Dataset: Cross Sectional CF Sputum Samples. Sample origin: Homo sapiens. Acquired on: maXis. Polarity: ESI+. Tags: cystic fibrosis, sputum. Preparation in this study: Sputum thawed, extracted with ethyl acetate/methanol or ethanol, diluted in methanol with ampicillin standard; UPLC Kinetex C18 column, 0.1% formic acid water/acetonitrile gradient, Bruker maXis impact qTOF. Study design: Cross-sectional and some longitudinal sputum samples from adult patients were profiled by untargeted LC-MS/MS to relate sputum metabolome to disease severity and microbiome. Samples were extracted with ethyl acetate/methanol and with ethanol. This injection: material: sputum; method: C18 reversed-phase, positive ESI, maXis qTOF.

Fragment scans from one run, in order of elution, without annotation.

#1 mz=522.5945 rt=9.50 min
data = {522.597: 100, 520.580: 13, 508.325: 13, 483.274: 10, 465.234: 25, 460.739: 14, 452.727: 11, 417.357: 10, 393.200: 12, 380.342: 10, 350.387: 10, 327.271: 10, 325.163: 14, 313.114: 11, 296.334: 10, 283.275: 11, 277.176: 11, 270.311: 11, 269.296: 14, 256.217: 12, 247.238: 11, 245.263: 10, 244.262: 20, 242.284: 12, 212.033: 10, 204.003: 13, 184.073: 14, 166.086: 10, 161.092: 13, 149.066: 13, 145.100: 13, 144.070: 13, 143.024: 12, 133.087: 11, 109.104: 16, 96.924: 12}

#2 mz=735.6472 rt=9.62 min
data = {732.567: 3, 701.374: 3, 555.449: 3, 551.493: 3, 518.352: 4, 494.336: 3, 467.300: 3, 416.371: 3, 394.335: 9, 393.333: 48, 392.664: 5, 392.320: 32, 391.385: 4, 391.318: 73, 387.998: 3, 369.404: 4, 369.324: 4, 368.321: 24, 367.318: 100, 367.214: 3, 366.327: 3, 365.309: 3, 357.173: 3, 355.260: 3, 351.258: 3, 346.183: 3, 342.255: 3, 312.984: 4, 309.918: 4, 235.137: 3, 231.037: 3, 185.079: 7, 184.073: 25, 124.993: 3, 107.050: 4, 89.066: 3}

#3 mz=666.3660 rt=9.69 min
data = {666.363: 7, 645.298: 9, 643.286: 10, 623.308: 20, 622.310: 24, 622.166: 9, 621.308: 100, 608.945: 7, 566.250: 15, 565.246: 25, 510.183: 7, 509.183: 30, 465.238: 8, 453.121: 10, 433.151: 11, 355.253: 9, 353.309: 7, 337.169: 7, 336.186: 14, 335.177: 24, 311.290: 7, 295.118: 8, 295.038: 7, 286.293: 7, 284.269: 10, 279.113: 10, 272.193: 7, 271.202: 15, 241.063: 9, 224.045: 7, 223.050: 14, 215.139: 20, 189.161: 10, 165.119: 7, 147.111: 14, 86.020: 7}

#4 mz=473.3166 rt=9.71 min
data = {473.310: 8, 471.442: 4, 471.377: 10, 471.326: 4, 457.157: 4, 439.359: 5, 418.259: 9, 417.250: 18, 369.357: 6, 364.684: 4, 363.199: 6, 362.191: 21, 361.190: 100, 359.890: 5, 349.182: 4, 327.289: 5, 326.285: 9, 313.275: 5, 312.256: 5, 309.201: 6, 308.146: 5, 306.134: 15, 305.194: 7, 305.131: 47, 301.130: 5, 268.305: 4, 250.070: 9, 249.067: 26, 219.090: 4, 176.061: 5, 173.033: 7, 172.080: 4, 158.065: 4, 147.121: 7, 124.114: 4, 87.035: 5}

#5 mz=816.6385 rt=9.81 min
data = {814.626: 8, 799.607: 10, 630.536: 5, 629.542: 9, 547.326: 5, 537.492: 5, 447.295: 5, 441.357: 6, 419.339: 7, 385.373: 11, 385.246: 5, 352.831: 5, 306.932: 5, 305.843: 5, 265.172: 7, 253.285: 5, 233.029: 9, 221.140: 6, 207.997: 10, 197.234: 5, 186.081: 5, 185.078: 5, 184.114: 5, 184.072: 100, 183.883: 5, 183.218: 6, 177.114: 9, 157.986: 6, 155.180: 5, 134.091: 5, 133.084: 11, 132.020: 6, 131.070: 5, 125.135: 9, 111.014: 5, 89.060: 6}

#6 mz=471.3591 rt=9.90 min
data = {471.360: 31, 469.368: 13, 456.384: 11, 424.253: 13, 368.352: 18, 367.171: 11, 354.289: 12, 327.291: 33, 326.285: 100, 311.273: 12, 309.260: 11, 279.281: 17, 269.305: 11, 268.297: 17, 267.286: 10, 257.166: 13, 241.214: 15, 230.140: 14, 226.855: 12, 216.131: 10, 202.057: 13, 184.892: 12, 174.062: 12, 163.115: 14, 158.065: 23, 154.088: 16, 148.009: 11, 147.007: 11, 144.115: 10, 135.060: 15, 130.077: 10, 126.093: 21, 99.042: 13, 97.104: 13, 86.073: 12, 61.086: 11}

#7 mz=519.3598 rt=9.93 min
data = {516.348: 22, 505.411: 27, 489.661: 22, 481.291: 22, 453.920: 23, 438.239: 22, 416.354: 22, 350.163: 24, 339.359: 22, 328.285: 22, 327.292: 33, 326.281: 62, 298.075: 26, 293.200: 22, 289.343: 21, 283.245: 21, 270.321: 24, 268.298: 23, 254.244: 100, 221.113: 30, 195.071: 23, 184.890: 28, 176.822: 27, 175.095: 24, 174.094: 22, 162.058: 22, 156.001: 27, 149.024: 21, 127.057: 23, 120.074: 25, 117.059: 25, 116.054: 25, 109.101: 28, 102.090: 22, 102.035: 23, 90.041: 33}

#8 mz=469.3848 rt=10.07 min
data = {469.385: 100, 467.347: 11, 466.493: 18, 451.256: 12, 449.231: 10, 444.089: 11, 424.851: 12, 418.857: 12, 401.271: 10, 395.166: 13, 368.369: 12, 354.362: 11, 343.153: 9, 333.163: 12, 312.840: 9, 295.151: 11, 279.195: 12, 265.263: 11, 244.072: 10, 243.250: 13, 231.121: 10, 197.095: 9, 191.074: 11, 184.890: 10, 176.063: 13, 168.077: 12, 158.016: 16, 154.103: 11, 151.009: 11, 150.002: 11, 148.005: 13, 124.953: 16, 113.055: 12, 91.070: 14, 91.051: 9, 78.013: 11}

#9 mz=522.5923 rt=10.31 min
data = {522.591: 100, 520.583: 13, 492.340: 9, 479.387: 6, 467.346: 10, 465.235: 7, 456.290: 7, 437.419: 7, 424.806: 9, 422.241: 8, 398.265: 7, 390.076: 7, 381.331: 10, 322.194: 7, 296.323: 7, 285.289: 8, 283.264: 7, 277.188: 9, 271.289: 8, 268.288: 6, 258.187: 8, 254.283: 8, 239.153: 7, 226.945: 6, 224.970: 8, 184.887: 7, 176.060: 9, 175.034: 9, 162.060: 6, 158.960: 7, 146.911: 6, 135.004: 8, 120.005: 7, 105.007: 11, 90.973: 7, 87.976: 7}

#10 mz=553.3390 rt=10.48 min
data = {551.632: 13, 551.430: 14, 550.703: 13, 550.628: 61, 538.300: 12, 533.257: 15, 498.281: 70, 497.339: 25, 497.276: 100, 497.178: 15, 491.551: 12, 442.213: 14, 441.214: 21, 439.197: 13, 337.126: 15, 325.906: 13, 309.170: 12, 284.263: 13, 283.269: 12, 280.962: 15, 266.284: 13, 262.251: 13, 256.915: 13, 216.925: 12, 198.857: 13, 192.153: 15, 176.088: 16, 176.059: 14, 171.997: 12, 171.101: 16, 163.001: 12, 144.940: 15, 132.989: 15, 123.113: 12, 90.977: 15, 82.945: 13}

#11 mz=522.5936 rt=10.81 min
data = {522.591: 100, 520.980: 6, 520.581: 21, 520.032: 8, 484.354: 6, 402.367: 6, 402.311: 10, 383.337: 6, 373.081: 6, 353.157: 8, 347.027: 11, 341.094: 9, 321.108: 6, 320.869: 7, 313.326: 6, 304.028: 8, 296.324: 8, 285.814: 6, 283.955: 7, 283.185: 10, 275.029: 7, 270.273: 12, 262.254: 8, 255.057: 7, 254.280: 11, 249.124: 7, 211.123: 7, 200.864: 7, 190.901: 7, 187.146: 8, 184.885: 7, 162.050: 7, 161.118: 8, 135.011: 8, 90.981: 8, 87.974: 8}

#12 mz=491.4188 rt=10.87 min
data = {476.260: 22, 431.421: 18, 429.313: 16, 371.179: 20, 347.153: 18, 332.271: 18, 312.840: 22, 309.096: 19, 276.862: 16, 262.022: 20, 228.984: 19, 226.943: 24, 218.914: 19, 218.121: 20, 216.915: 33, 215.125: 20, 208.097: 100, 203.929: 24, 189.123: 20, 187.032: 18, 179.082: 20, 179.034: 21, 178.903: 17, 175.113: 36, 168.072: 22, 168.039: 18, 165.090: 50, 164.002: 23, 153.090: 23, 149.095: 19, 148.080: 24, 148.034: 17, 136.083: 20, 135.003: 20, 111.117: 24, 107.965: 19}

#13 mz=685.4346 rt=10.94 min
data = {685.434: 100, 683.544: 8, 683.461: 10, 682.531: 12, 678.748: 8, 670.106: 9, 665.484: 8, 644.375: 9, 644.294: 7, 610.395: 9, 594.178: 8, 542.459: 8, 523.119: 9, 518.981: 8, 514.981: 8, 512.894: 7, 496.270: 9, 400.292: 10, 385.305: 9, 382.999: 7, 359.209: 9, 346.010: 9, 343.227: 12, 298.274: 8, 283.841: 8, 267.164: 8, 244.871: 8, 242.854: 10, 226.949: 24, 218.905: 11, 204.904: 8, 172.030: 8, 107.971: 11, 104.007: 9, 89.061: 9, 87.980: 11}

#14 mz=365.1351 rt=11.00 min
data = {363.387: 50, 363.220: 59, 309.183: 64, 300.117: 47, 290.294: 65, 260.874: 48, 251.082: 56, 223.098: 45, 215.168: 83, 206.129: 65, 184.891: 100, 168.036: 64, 164.009: 76, 162.998: 91, 162.050: 71, 160.153: 77, 139.049: 74, 135.120: 80, 107.051: 76, 105.049: 68}

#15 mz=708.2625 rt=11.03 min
data = {689.243: 5, 688.181: 5, 687.243: 11, 686.265: 12, 685.243: 13, 672.223: 6, 671.218: 12, 670.242: 19, 669.231: 70, 668.739: 5, 668.243: 29, 667.237: 100, 667.037: 6, 664.452: 7, 663.462: 7, 652.194: 10, 651.211: 15, 638.555: 5, 607.391: 6, 586.427: 6, 586.273: 6, 566.335: 6, 434.123: 6, 428.733: 5, 415.152: 5, 315.808: 6, 300.855: 6, 273.071: 5, 272.194: 6, 253.150: 6, 233.026: 5, 216.922: 5, 176.062: 5, 133.106: 6, 124.999: 5, 121.975: 6}

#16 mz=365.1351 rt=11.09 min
data = {334.208: 100, 326.170: 76, 324.320: 48, 321.167: 68, 309.172: 66, 290.124: 55, 278.139: 59, 254.815: 49, 252.116: 52, 250.112: 39, 213.001: 38, 196.862: 47, 196.801: 66, 195.965: 54, 193.002: 51, 190.020: 56, 184.884: 66, 172.088: 62, 162.998: 69, 160.112: 44, 160.034: 47, 158.962: 54, 157.075: 33, 130.020: 79, 100.866: 47, 90.979: 71}

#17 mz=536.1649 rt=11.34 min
data = {519.137: 9, 518.496: 14, 505.097: 8, 504.107: 10, 503.104: 23, 477.275: 10, 449.227: 10, 417.038: 16, 416.035: 24, 415.037: 25, 360.027: 18, 359.032: 16, 344.971: 9, 344.252: 9, 302.060: 9, 301.060: 10, 300.060: 23, 299.313: 9, 299.059: 100, 298.082: 12, 281.293: 11, 281.049: 9, 280.259: 13, 276.838: 9, 263.261: 11, 262.289: 9, 262.253: 51, 239.052: 8, 236.236: 13, 223.064: 15, 176.067: 12, 168.055: 17, 167.053: 13, 162.053: 9, 150.044: 8, 149.042: 13}

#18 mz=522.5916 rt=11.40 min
data = {522.594: 100, 520.569: 10, 466.241: 10, 465.237: 21, 456.073: 10, 435.250: 9, 397.075: 11, 390.951: 10, 354.135: 10, 303.951: 10, 301.913: 14, 295.143: 14, 280.257: 9, 275.156: 11, 271.328: 10, 270.275: 15, 268.845: 10, 268.291: 12, 263.971: 13, 233.025: 9, 230.000: 10, 216.919: 9, 206.894: 12, 200.964: 10, 190.018: 11, 180.141: 11, 178.045: 11, 168.097: 13, 158.962: 21, 156.953: 10, 135.004: 10, 133.084: 13, 126.144: 9, 104.006: 9, 95.080: 15, 90.973: 9}

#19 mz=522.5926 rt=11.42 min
data = {522.590: 100, 520.579: 11, 519.147: 12, 507.329: 11, 461.472: 14, 435.292: 13, 361.222: 11, 345.236: 10, 337.132: 11, 335.277: 11, 282.312: 14, 281.261: 13, 276.113: 11, 275.005: 11, 270.271: 12, 269.994: 12, 263.245: 11, 254.282: 12, 252.880: 11, 240.853: 13, 230.127: 11, 227.955: 12, 226.939: 11, 216.017: 14, 208.889: 16, 206.894: 13, 190.898: 10, 190.012: 14, 184.889: 15, 182.889: 10, 179.065: 10, 158.972: 10, 126.037: 14, 111.072: 17, 104.009: 11, 90.980: 14}

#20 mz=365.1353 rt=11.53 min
data = {365.133: 51, 363.255: 54, 363.188: 63, 309.142: 65, 306.199: 65, 267.105: 50, 264.131: 38, 263.198: 40, 259.156: 74, 243.092: 68, 238.125: 72, 158.965: 60, 157.141: 62, 149.022: 68, 129.066: 54, 127.086: 90, 126.974: 78, 122.994: 84, 108.047: 100, 90.975: 85}

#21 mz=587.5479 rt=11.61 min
data = {587.548: 100, 531.344: 13, 530.373: 10, 465.012: 12, 461.328: 11, 459.328: 10, 449.242: 19, 421.200: 12, 418.288: 11, 392.991: 11, 363.173: 12, 325.899: 10, 306.978: 16, 283.295: 11, 276.848: 10, 273.166: 12, 263.956: 10, 255.229: 10, 250.157: 10, 238.106: 10, 231.100: 12, 216.929: 12, 216.000: 10, 210.889: 11, 210.057: 12, 206.895: 10, 203.091: 15, 202.795: 11, 190.923: 11, 177.126: 10, 172.031: 12, 140.911: 10, 133.087: 11, 132.989: 11, 90.979: 18, 82.950: 15}

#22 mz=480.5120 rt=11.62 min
data = {480.509: 100, 477.713: 7, 369.009: 6, 345.115: 5, 312.330: 6, 312.031: 5, 306.153: 5, 288.988: 5, 274.946: 7, 271.109: 5, 270.321: 7, 263.765: 6, 258.280: 6, 257.266: 6, 256.265: 18, 250.213: 7, 235.960: 7, 229.239: 5, 222.997: 8, 217.088: 7, 198.879: 5, 195.977: 6, 185.888: 6, 177.121: 5, 176.065: 15, 157.016: 6, 134.022: 7, 133.098: 6, 114.090: 8, 109.106: 6, 104.078: 6, 104.005: 7, 102.088: 7, 90.978: 10, 88.075: 7, 87.976: 6}

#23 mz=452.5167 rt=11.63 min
data = {452.516: 100, 450.251: 8, 450.217: 7, 407.205: 14, 396.446: 12, 365.299: 5, 336.101: 12, 328.318: 12, 326.875: 8, 316.185: 7, 288.150: 9, 284.823: 6, 272.295: 10, 269.038: 14, 257.067: 13, 252.732: 14, 242.246: 8, 221.102: 10, 216.930: 12, 212.117: 9, 208.901: 8, 200.055: 12, 196.002: 12, 193.135: 10, 184.884: 17, 168.036: 9, 167.043: 11, 162.982: 10, 162.052: 12, 132.991: 9, 124.939: 14, 121.059: 10, 90.988: 12, 90.975: 22}

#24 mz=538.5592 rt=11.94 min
data = {536.683: 7, 536.618: 19, 479.401: 7, 440.406: 6, 412.975: 7, 390.823: 7, 342.874: 6, 327.332: 7, 311.290: 8, 310.301: 7, 299.305: 14, 284.290: 8, 283.283: 13, 282.278: 100, 281.292: 15, 268.185: 7, 264.997: 7, 257.243: 6, 256.265: 6, 255.010: 6, 245.806: 9, 231.971: 8, 217.924: 6, 216.922: 7, 208.890: 7, 206.887: 6, 200.945: 12, 196.016: 9, 184.887: 7, 180.179: 8, 179.979: 7, 176.062: 9, 162.053: 7, 134.032: 9, 95.082: 10, 90.971: 6}

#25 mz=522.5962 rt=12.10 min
data = {522.596: 100, 506.316: 4, 485.169: 3, 480.517: 9, 395.186: 3, 393.248: 3, 381.321: 3, 368.789: 3, 355.185: 3, 335.224: 4, 327.304: 4, 298.319: 4, 282.323: 4, 270.313: 5, 267.886: 3, 256.275: 4, 254.813: 4, 251.114: 3, 245.024: 4, 235.049: 3, 234.026: 4, 233.014: 3, 230.020: 3, 217.133: 4, 216.931: 3, 205.890: 3, 190.021: 4, 184.072: 3, 148.933: 3, 147.021: 4, 142.096: 4, 135.000: 7, 110.103: 4, 91.945: 4, 90.973: 5, 82.071: 4}

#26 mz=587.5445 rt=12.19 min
data = {587.546: 100, 584.489: 7, 532.475: 8, 512.406: 9, 452.712: 6, 451.238: 7, 450.241: 10, 449.271: 9, 449.235: 13, 392.887: 7, 364.740: 6, 341.901: 8, 324.292: 6, 296.063: 6, 274.833: 7, 233.031: 8, 230.966: 7, 226.993: 6, 226.955: 7, 224.907: 8, 221.137: 7, 216.929: 7, 208.888: 8, 206.917: 9, 190.011: 6, 184.884: 8, 176.068: 7, 175.036: 7, 165.988: 7, 158.957: 10, 147.053: 7, 132.988: 7, 119.007: 9, 109.072: 7, 90.974: 6, 82.943: 7}

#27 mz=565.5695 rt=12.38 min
data = {563.440: 14, 524.618: 14, 506.308: 14, 501.297: 13, 449.239: 16, 327.326: 20, 326.320: 13, 321.939: 15, 313.886: 14, 310.357: 16, 310.307: 100, 308.102: 16, 300.308: 14, 290.960: 15, 282.278: 35, 281.299: 31, 270.982: 27, 268.311: 14, 264.807: 14, 254.091: 17, 232.014: 13, 226.952: 20, 206.890: 16, 204.915: 15, 200.949: 13, 196.959: 14, 176.064: 22, 174.008: 13, 163.151: 13, 158.962: 13, 147.008: 17, 139.141: 15, 135.003: 24, 120.992: 18, 93.069: 15, 90.975: 18}

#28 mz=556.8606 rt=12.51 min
data = {554.860: 55, 553.652: 47, 553.456: 43, 516.326: 51, 509.577: 46, 430.133: 68, 363.930: 50, 337.298: 60, 327.203: 54, 317.159: 43, 315.967: 50, 311.313: 64, 302.011: 50, 299.305: 45, 291.987: 62, 287.089: 50, 278.147: 43, 272.273: 53, 245.946: 54, 242.854: 48, 226.982: 48, 220.954: 46, 216.918: 88, 213.922: 44, 212.764: 53, 206.892: 44, 204.054: 55, 199.986: 57, 179.122: 44, 176.062: 100, 158.962: 56, 148.007: 51, 147.011: 69, 135.014: 43, 134.020: 69, 90.975: 52}

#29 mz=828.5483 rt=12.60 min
data = {685.430: 7, 663.440: 8, 586.509: 6, 584.868: 6, 578.181: 5, 533.887: 7, 424.929: 5, 379.393: 6, 321.026: 6, 270.973: 6, 260.949: 6, 233.027: 6, 226.958: 6, 220.952: 5, 218.920: 9, 216.924: 5, 200.949: 6, 190.018: 5, 186.128: 6, 168.108: 7, 167.100: 20, 166.097: 100, 166.012: 5, 165.113: 44, 165.020: 5, 164.116: 9, 163.123: 9, 163.102: 5, 162.103: 9, 162.045: 5, 158.965: 6, 146.079: 5, 133.087: 5, 124.089: 13, 120.086: 5, 51.054: 7}

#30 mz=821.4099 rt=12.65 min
data = {766.324: 13, 687.442: 46, 686.507: 16, 686.440: 74, 685.550: 13, 685.435: 100, 684.944: 14, 589.843: 13, 581.870: 13, 575.834: 13, 573.837: 13, 472.894: 16, 466.200: 16, 452.980: 13, 449.239: 16, 440.088: 16, 436.846: 13, 421.848: 15, 293.282: 13, 255.231: 14, 227.200: 14, 226.099: 14, 186.070: 14, 184.073: 14, 163.122: 14, 163.097: 14, 162.104: 21, 162.058: 13, 161.113: 18, 160.079: 35, 158.161: 13, 158.127: 16, 158.069: 14, 157.098: 17, 154.096: 14, 147.068: 16}

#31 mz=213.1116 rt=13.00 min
data = {213.114: 100, 198.084: 14, 177.110: 10, 174.127: 11, 174.084: 13, 173.096: 12, 172.083: 8, 170.070: 12, 165.817: 12, 158.084: 8, 158.067: 11, 155.059: 5, 146.096: 15, 146.079: 30, 145.076: 33, 131.066: 14, 128.061: 13, 120.081: 9, 117.057: 13, 107.066: 17, 105.043: 7, 103.044: 10, 90.035: 17, 65.003: 16}
